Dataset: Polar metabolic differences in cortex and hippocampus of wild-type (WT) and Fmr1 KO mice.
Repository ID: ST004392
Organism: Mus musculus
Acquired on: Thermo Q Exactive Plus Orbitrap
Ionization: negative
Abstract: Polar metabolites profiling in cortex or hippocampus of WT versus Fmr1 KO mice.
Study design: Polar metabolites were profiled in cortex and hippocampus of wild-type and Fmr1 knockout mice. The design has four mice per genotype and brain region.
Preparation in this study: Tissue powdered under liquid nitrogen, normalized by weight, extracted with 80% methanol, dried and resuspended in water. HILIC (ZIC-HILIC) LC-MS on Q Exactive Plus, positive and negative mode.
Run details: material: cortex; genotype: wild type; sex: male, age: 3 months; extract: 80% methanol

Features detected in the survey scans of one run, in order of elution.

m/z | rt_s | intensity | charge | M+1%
555.273 | 96 | 1.1e5 | 1 | 32
381.232 | 96 | 8.6e4 | 1 | 25
674.486 | 96 | 5.8e4 | - | -
390.269 | 96 | 5.6e4 | - | -
644.503 | 96 | 5.1e4 | - | -
697.357 | 96 | 4.7e4 | - | -
469.284 | 96 | 3.6e4 | - | -
335.189 | 96 | 3.1e4 | - | -
253.217 | 97 | 3.2e5 | - | -
309.174 | 97 | 2.2e5 | - | -
257.240 | 97 | 1.8e5 | - | -
917.730 | 97 | 1.8e5 | 3 | 229
928.469 | 97 | 1.7e5 | - | -
297.244 | 97 | 1.6e5 | - | -
337.206 | 97 | 1.5e5 | - | -
482.255 | 97 | 1.4e5 | - | -
410.238 | 97 | 1.2e5 | - | -
299.259 | 97 | 9.8e4 | - | -
411.242 | 97 | 8.8e4 | - | -
277.185 | 97 | 8.4e4 | - | -
811.914 | 97 | 8.1e4 | - | -
337.133 | 97 | 8.1e4 | - | -
557.301 | 97 | 7.5e4 | 1 | 26
305.216 | 97 | 6.1e4 | - | -
590.311 | 97 | 6.1e4 | - | -
321.211 | 97 | 6.0e4 | 1 | 20
242.220 | 97 | 5.9e4 | - | -
510.292 | 97 | 4.7e4 | - | -
280.236 | 97 | 4.4e4 | - | -
507.273 | 97 | 4.3e4 | - | -
437.268 | 97 | 4.1e4 | - | -
324.193 | 97 | 4.1e4 | - | -
103.669 | 97 | 4.0e4 | - | -
481.749 | 97 | 3.7e4 | - | -
283.228 | 97 | 3.7e4 | - | -
323.169 | 97 | 3.4e4 | - | -
337.185 | 97 | 3.1e4 | - | -
304.236 | 97 | 2.4e5 | - | -
327.233 | 97 | 1.8e5 | 1 | 26
620.661 | 97 | 1.0e5 | - | -
